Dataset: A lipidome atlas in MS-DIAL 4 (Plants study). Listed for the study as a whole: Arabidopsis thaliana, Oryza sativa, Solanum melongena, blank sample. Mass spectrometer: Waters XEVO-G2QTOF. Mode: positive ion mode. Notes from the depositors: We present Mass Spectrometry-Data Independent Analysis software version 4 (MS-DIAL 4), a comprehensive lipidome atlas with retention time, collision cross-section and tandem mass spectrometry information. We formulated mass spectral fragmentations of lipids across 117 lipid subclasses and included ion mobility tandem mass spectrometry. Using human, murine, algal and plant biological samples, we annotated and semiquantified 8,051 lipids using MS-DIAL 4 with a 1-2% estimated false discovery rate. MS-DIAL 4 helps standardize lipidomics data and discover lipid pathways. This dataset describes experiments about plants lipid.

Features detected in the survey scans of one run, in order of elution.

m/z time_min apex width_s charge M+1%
1072.974 11.05 3.8e2 7 - -
1029.934 11.05 3.0e2 7 - -
928.894 11.05 2.8e2 5 - -
720.760 11.06 2.4e3 9 - -
1043.767 11.06 1.7e3 7 - -
1015.950 11.06 1.5e3 8 1 39
960.861 11.06 8.8e2 6 - -
955.747 11.06 4.5e2 4 - -
968.906 11.06 3.2e2 8 - -
241.203 11.06 3.0e2 5 - -
188.958 11.08 1.3e3 18 - -
1046.762 11.08 9.8e2 6 - -
722.760 11.08 9.1e2 5 - -
1011.937 11.08 7.1e2 8 - -
1024.941 11.08 6.7e2 7 - -
1070.985 11.08 5.8e2 9 - -
1072.767 11.08 5.4e2 5 - -
537.440 11.08 4.8e2 11 - -
1041.964 11.08 4.6e2 7 - -
1047.778 11.08 4.4e2 7 - -
1015.913 11.08 4.0e2 9 - -
761.774 11.08 3.6e2 6 - -
1005.730 11.08 3.5e2 4 - -
714.520 11.08 3.3e2 9 - -
1021.939 11.10 2.7e3 6 1 79
1024.977 11.10 4.9e2 9 - -
746.772 11.10 3.7e2 7 - -
1001.855 11.10 3.4e2 6 - -
1071.789 11.12 1.2e3 7 1 70
985.862 11.12 8.2e2 7 - -
694.750 11.12 7.3e2 4 - -
903.847 11.12 6.5e2 4 - -
167.033 11.12 5.4e2 10 - -
902.865 11.12 5.2e2 7 - -
682.633 11.12 3.9e2 7 - -
1051.947 11.12 3.3e2 6 - -
1036.946 11.12 2.8e2 8 - -
941.877 11.13 1.9e3 7 - -
915.863 11.13 1.1e3 7 - -
251.184 11.13 9.3e2 8 - -
1069.791 11.13 7.0e2 6 - -
1097.996 11.13 4.0e2 7 - -
1057.968 11.13 3.6e2 6 - -
190.960 11.15 1.1e3 21 - -
969.909 11.15 4.4e2 10 - -
1010.940 11.15 4.3e2 7 - -
942.900 11.15 1.0e3 8 - -
428.376 11.15 4.4e2 7 - -
746.785 11.15 3.5e2 10 - -
279.160 11.16 1.0e3 3 - -
712.494 11.16 3.5e2 3 - -
943.887 11.18 7.0e2 15 - -
919.889 11.18 1.3e3 3 - -
893.521 11.18 7.7e2 2 - -
419.319 11.18 6.3e2 12 - -
1007.937 11.18 1.8e3 5 1 41
872.566 11.18 6.4e2 5 - -
893.883 11.18 6.4e2 6 - -
436.343 11.18 5.3e2 1 - -
128.110 11.18 4.4e2 4 - -
948.919 11.18 4.1e2 3 - -
758.570 11.18 2.8e2 4 - -
427.377 11.19 1.5e3 18 - -
871.576 11.19 7.6e2 6 - -
551.543 11.19 5.3e2 3 - -
167.036 11.19 5.2e2 6 - -
883.818 11.19 5.1e2 3 1 50
139.123 11.19 3.5e2 3 - -
1006.915 11.20 1.9e3 4 - -
449.331 11.20 8.5e2 18 - -
1008.926 11.20 8.2e2 3 - -
199.172 11.20 4.4e2 4 - -
1006.932 11.21 1.9e3 5 - -
746.774 11.21 6.4e2 6 - -
906.888 11.21 5.4e2 2 - -
279.092 11.21 3.4e2 5 - -
920.902 11.22 1.8e3 7 - -
893.894 11.22 5.7e2 5 - -
114.089 11.22 4.8e2 5 - -
883.790 11.22 3.1e2 4 - -
894.874 11.23 4.7e2 5 - -
280.165 11.23 4.2e2 5 - -
139.042 11.23 3.0e2 4 - -
919.900 11.24 1.4e3 3 - -
714.500 11.24 5.4e2 4 - -
994.924 11.24 3.9e2 6 - -
967.725 11.25 3.9e2 6 - -
399.343 11.25 3.6e2 3 - -
449.337 11.26 6.3e2 6 - -
906.904 11.26 5.4e2 1 - -
536.429 11.26 5.3e2 4 - -
883.840 11.26 3.0e2 4 - -
995.955 11.26 2.9e2 3 - -
852.837 11.26 1.9e3 2 - -
171.133 11.26 3.2e2 2 - -
1237.090 11.27 4.4e2 4 - -
882.873 11.27 2.9e2 5 - -
909.903 11.28 9.3e2 2 - -
151.104 11.28 5.8e2 2 - -
936.902 11.28 4.4e2 2 - -
182.189 11.28 3.7e2 3 - -
688.482 11.28 3.1e2 5 - -
279.156 11.28 1.0e3 4 - -
151.097 11.28 8.7e2 5 - -
969.739 11.28 3.5e2 2 - -
881.855 11.28 3.1e2 3 - -
419.317 11.29 4.9e2 4 - -
158.154 11.29 3.3e2 3 - -
904.868 11.29 3.2e2 2 - -
1237.076 11.29 3.9e2 3 - -
128.109 11.29 3.4e2 3 - -
504.328 11.29 3.3e2 2 - -
892.868 11.29 2.8e2 2 - -
188.961 11.29 1.1e3 1 - -
1263.116 11.29 5.5e2 2 - -
125.109 11.29 4.9e2 22 - -
129.064 11.29 3.4e2 2 - -
428.381 11.30 6.6e2 3 - -
772.785 11.30 2.8e2 6 - -
910.874 11.30 4.6e2 2 - -
118.087 11.30 3.9e2 3 - -
450.352 11.31 6.6e2 3 - -
199.176 11.31 4.8e2 5 - -
893.543 11.31 4.1e2 3 - -
237.169 11.31 3.3e2 1 - -
427.383 11.31 1.2e3 2 - -
338.342 11.31 6.0e2 5 - -
994.937 11.31 3.3e2 1 - -
921.908 11.31 3.2e2 2 - -
125.105 11.32 5.2e2 3 - -
149.932 11.33 1.4e3 16 - -
381.292 11.33 4.2e2 2 - -
142.125 11.33 3.4e2 2 - -
878.859 11.33 1.1e3 2 - -
690.496 11.33 5.4e2 3 - -
880.858 11.33 6.4e2 2 - -
714.489 11.33 4.8e2 2 - -
880.903 11.33 3.0e2 2 - -
714.521 11.33 3.0e2 3 - -
536.437 11.34 9.6e2 2 - -
371.316 11.34 5.1e2 2 - -
139.046 11.34 3.9e2 2 - -
920.913 11.34 3.0e2 3 - -
275.258 11.34 2.8e2 2 - -
873.581 11.34 2.8e2 2 - -
171.150 11.34 1.2e3 11 - -
871.566 11.34 1.1e3 3 - -
969.896 11.34 3.4e2 1 - -
393.286 11.34 3.4e2 2 - -
450.354 11.35 7.7e2 3 - -
193.144 11.35 4.5e2 5 - -
1024.979 11.35 4.1e2 3 - -
935.895 11.35 3.4e2 2 - -
1020.957 11.35 3.6e2 3 - -
419.313 11.36 5.3e2 6 - -
918.908 11.36 4.3e2 1 - -
414.272 11.36 2.8e2 4 - -
327.082 11.36 2.8e2 5 - -
338.342 11.37 5.7e2 2 - -
393.294 11.37 5.0e2 2 - -
444.406 11.37 3.8e2 2 - -
970.914 11.37 3.0e2 3 - -
157.089 11.37 2.9e2 1 - -
217.107 11.37 2.7e2 2 - -
190.958 11.37 1.3e3 7 - -
872.571 11.38 6.5e2 5 - -
935.936 11.38 6.4e2 4 1 53
195.126 11.38 5.6e2 3 - -
156.137 11.38 3.8e2 4 - -
852.827 11.38 3.4e2 2 - -
139.130 11.38 2.9e2 2 - -
428.378 11.38 5.2e2 7 - -
970.944 11.38 2.8e2 4 - -
950.874 11.39 3.9e2 3 - -
428.388 11.40 3.7e2 4 - -
996.907 11.40 3.4e2 3 - -
237.175 11.40 3.4e2 4 - -
169.091 11.40 3.2e2 3 - -
309.234 11.40 3.1e2 2 - -
125.105 11.40 3.0e2 3 - -
1010.923 11.40 3.0e2 5 - -
418.244 11.40 2.9e2 9 - -
149.020 11.41 7.1e2 7 - -
142.124 11.41 2.8e2 7 - -
188.959 11.42 1.1e3 17 - -
933.910 11.43 1.7e3 7 1 85
983.758 11.43 7.5e2 4 - -
619.609 11.43 5.5e2 4 - -
991.938 11.43 5.1e2 3 - -
897.829 11.43 4.9e2 8 - -
714.509 11.43 4.4e2 6 - -
167.039 11.43 4.4e2 7 - -
156.114 11.43 3.3e2 8 - -
871.579 11.43 9.5e2 7 1 60
1087.990 11.43 6.0e2 8 - -
171.136 11.43 4.3e2 4 - -
167.031 11.43 4.0e2 7 - -
948.924 11.43 3.4e2 6 - -
968.909 11.44 9.5e2 7 1 97
393.287 11.44 3.8e2 3 - -
444.401 11.44 3.6e2 5 - -
983.949 11.45 1.3e3 3 - -
1051.928 11.45 5.1e2 4 - -
1017.970 11.45 4.5e2 8 - -
961.936 11.45 4.5e2 8 - -
338.346 11.45 4.1e2 4 - -
895.915 11.45 2.9e2 5 - -
942.900 11.46 2.2e3 7 1 74
1136.839 11.46 1.0e3 2 - -
898.835 11.46 5.2e2 7 - -
949.909 11.46 4.8e2 4 - -
959.918 11.48 1.2e3 8 - -
871.559 11.48 8.4e2 6 - -
961.959 11.48 6.0e2 5 - -
156.143 11.48 4.5e2 4 - -
1006.922 11.48 3.2e2 4 - -
1137.824 11.48 2.9e2 4 - -
990.950 11.49 4.7e2 8 - -
924.848 11.49 3.5e2 6 - -
217.107 11.49 2.8e2 4 - -
1009.774 11.50 4.5e2 7 - -
171.133 11.50 3.6e2 2 - -
327.073 11.50 3.6e2 5 - -
1049.975 11.50 3.1e2 4 - -
102.093 11.50 3.0e2 5 - -
921.903 11.50 7.4e2 1 - -
1016.955 11.50 6.3e2 7 - -
449.335 11.50 6.2e2 4 - -
338.340 11.50 5.3e2 2 - -
712.492 11.50 4.9e2 5 - -
114.095 11.50 4.4e2 2 - -
444.406 11.50 4.0e2 2 - -
190.959 11.51 1.1e3 23 - -
171.153 11.51 7.2e2 6 - -
199.172 11.51 5.9e2 7 - -
981.761 11.51 3.9e2 5 - -
946.913 11.51 3.3e2 7 - -
139.045 11.51 3.1e2 4 - -
193.145 11.51 2.8e2 5 - -
139.120 11.51 5.8e2 3 - -
195.122 11.51 7.1e2 7 - -
228.198 11.51 6.9e2 4 - -
428.388 11.51 5.9e2 4 - -
205.083 11.51 3.9e2 3 - -
944.931 11.52 5.8e2 7 - -
393.296 11.52 5.5e2 5 - -
536.441 11.52 4.3e2 2 - -
420.322 11.52 3.8e2 3 - -
894.543 11.52 3.6e2 1 - -
118.086 11.52 3.4e2 9 - -
944.907 11.52 9.3e2 5 - -
871.567 11.52 9.3e2 5 - -
419.315 11.52 6.5e2 9 - -
444.400 11.52 6.0e2 1 - -
1008.761 11.52 2.8e2 2 - -
985.957 11.52 2.7e2 2 - -
114.090 11.53 7.3e2 1 - -
959.908 11.53 6.2e2 2 - -
209.082 11.53 2.8e2 2 - -
111.092 11.54 1.4e3 3 - -
451.358 11.54 3.5e2 3 - -
107.072 11.54 2.8e2 3 - -
1016.964 11.54 5.0e2 3 1 81
714.506 11.54 3.9e2 2 - -
943.917 11.54 3.7e2 2 - -
944.922 11.55 1.4e3 3 1 50
239.149 11.55 3.8e2 2 - -
985.911 11.55 3.6e2 2 - -
167.109 11.55 2.9e2 4 - -
251.186 11.55 8.7e2 8 - -
171.149 11.55 8.3e2 3 - -
872.583 11.55 5.2e2 2 - -
933.893 11.55 3.3e2 2 - -
449.332 11.55 9.6e2 2 - -
393.292 11.55 4.9e2 8 - -
155.110 11.55 4.1e2 2 - -
128.105 11.55 3.6e2 3 - -
536.450 11.55 3.6e2 3 - -
450.355 11.56 7.9e2 1 - -
1195.130 11.56 4.4e2 2 - -
712.510 11.56 3.9e2 2 - -
983.908 11.56 3.3e2 3 - -
150.028 11.56 2.8e2 3 - -
944.912 11.56 1.2e3 4 1 55
149.933 11.57 1.1e3 3 - -
151.097 11.57 8.2e2 12 - -
690.497 11.57 3.0e2 2 - -
536.429 11.58 7.5e2 1 - -
413.268 11.58 6.3e2 3 - -
872.549 11.58 3.9e2 2 - -
198.159 11.58 3.8e2 3 - -
226.186 11.58 3.0e2 3 - -
139.124 11.58 4.9e2 5 - -
1049.948 11.58 4.1e2 2 - -
436.347 11.58 3.2e2 7 - -
371.310 11.59 6.2e2 2 - -
893.541 11.59 3.6e2 5 1 71
338.344 11.59 6.6e2 5 - -
371.318 11.59 4.4e2 7 - -
893.526 11.59 4.2e2 3 1 61
399.351 11.59 3.8e2 3 - -
102.092 11.59 3.1e2 12 - -
157.095 11.59 2.8e2 2 - -
536.437 11.59 7.2e2 6 - -
171.132 11.59 5.2e2 3 - -
946.911 11.59 3.8e2 2 - -
188.955 11.60 9.6e2 2 - -
1005.010 11.60 6.5e2 4 - -
128.109 11.60 4.1e2 3 - -
1050.975 11.60 8.4e2 1 1 57
1024.990 11.60 5.3e2 2 - -
758.553 11.60 3.0e2 2 - -
712.480 11.61 3.1e2 3 - -
871.560 11.61 8.9e2 4 - -
714.507 11.61 5.3e2 5 - -
1006.018 11.61 4.6e2 2 - -
1285.993 11.61 3.4e2 2 - -
1023.955 11.62 6.0e2 1 - -
158.153 11.62 2.7e2 8 - -
187.127 11.62 5.1e2 2 - -
428.380 11.62 4.2e2 7 - -
234.056 11.62 2.9e2 1 - -
156.110 11.63 3.8e2 1 - -
262.056 11.63 5.2e2 4 - -
872.586 11.63 5.0e2 3 - -
690.508 11.63 4.4e2 6 - -
840.837 11.63 4.2e2 2 - -
118.086 11.63 3.6e2 3 - -
449.343 11.63 8.4e2 4 - -
1097.829 11.64 8.1e2 6 - -
436.333 11.64 6.3e2 2 - -
1073.814 11.64 3.8e2 3 - -
875.520 11.64 3.7e2 4 2 98
945.902 11.64 3.0e2 3 - -
1099.824 11.65 8.5e2 2 - -
327.010 11.65 3.1e2 3 - -
1049.974 11.66 2.5e3 8 - -
1011.976 11.66 1.4e3 5 - -
987.877 11.66 3.8e2 4 - -
1011.941 11.67 9.9e2 7 - -
450.355 11.67 8.7e2 13 - -
1013.897 11.67 7.8e2 8 1 48
251.191 11.67 5.9e2 5 - -
1050.982 11.68 2.7e3 6 - -
1023.964 11.68 9.1e2 6 1 93
371.312 11.68 6.4e2 4 - -
1051.969 11.69 8.9e2 6 - -
125.108 11.69 8.7e2 5 - -
1098.822 11.69 7.8e2 4 - -
1037.972 11.69 7.2e2 6 - -
1052.990 11.69 5.5e2 4 - -
537.442 11.69 3.4e2 6 - -
1099.809 11.70 1.4e3 5 1 68
279.160 11.70 1.1e3 6 - -
171.150 11.70 9.1e2 11 - -
1098.778 11.70 7.0e2 4 - -
1023.941 11.70 5.0e2 8 - -
988.890 11.70 4.1e2 5 - -
193.144 11.70 4.0e2 7 - -
1036.991 11.70 3.8e2 8 - -
1065.968 11.70 3.5e2 3 - -
418.244 11.70 3.2e2 7 - -
1014.916 11.71 7.7e2 5 - -
944.902 11.71 5.4e2 3 - -
1052.004 11.72 7.6e2 6 - -
1125.041 11.72 5.5e2 7 - -
712.508 11.72 5.2e2 4 - -
327.074 11.72 4.4e2 3 - -
261.142 11.72 4.4e2 3 - -
228.197 11.73 4.4e2 5 - -
449.326 11.73 4.0e2 3 - -
393.285 11.73 3.5e2 3 - -
1073.813 11.73 3.4e2 2 - -
1036.946 11.73 3.2e2 2 - -
139.043 11.74 3.0e2 3 - -
1097.812 11.74 8.4e2 7 - -
167.032 11.74 4.5e2 1 - -
1098.849 11.74 4.0e2 4 - -
198.160 11.74 3.3e2 6 - -
942.901 11.75 1.8e3 7 1 91
139.123 11.75 7.4e2 2 - -
199.173 11.75 5.0e2 9 - -
193.142 11.75 3.4e2 6 - -
237.171 11.75 3.1e2 5 - -
871.574 11.75 7.1e2 6 1 80
393.293 11.75 4.6e2 1 - -
444.404 11.75 4.4e2 4 - -
169.132 11.75 3.4e2 2 - -
195.126 11.75 3.2e2 3 - -
427.377 11.75 1.7e3 22 - -
262.051 11.75 2.7e2 2 - -
149.932 11.76 1.3e3 22 - -
749.808 11.76 4.6e2 3 - -
944.913 11.76 3.6e2 4 - -
171.131 11.76 3.5e2 3 - -
169.087 11.76 3.5e2 2 - -
251.187 11.77 9.4e2 7 - -
381.298 11.77 2.9e2 3 - -
436.339 11.77 3.3e2 2 - -
241.209 11.77 3.3e2 4 - -
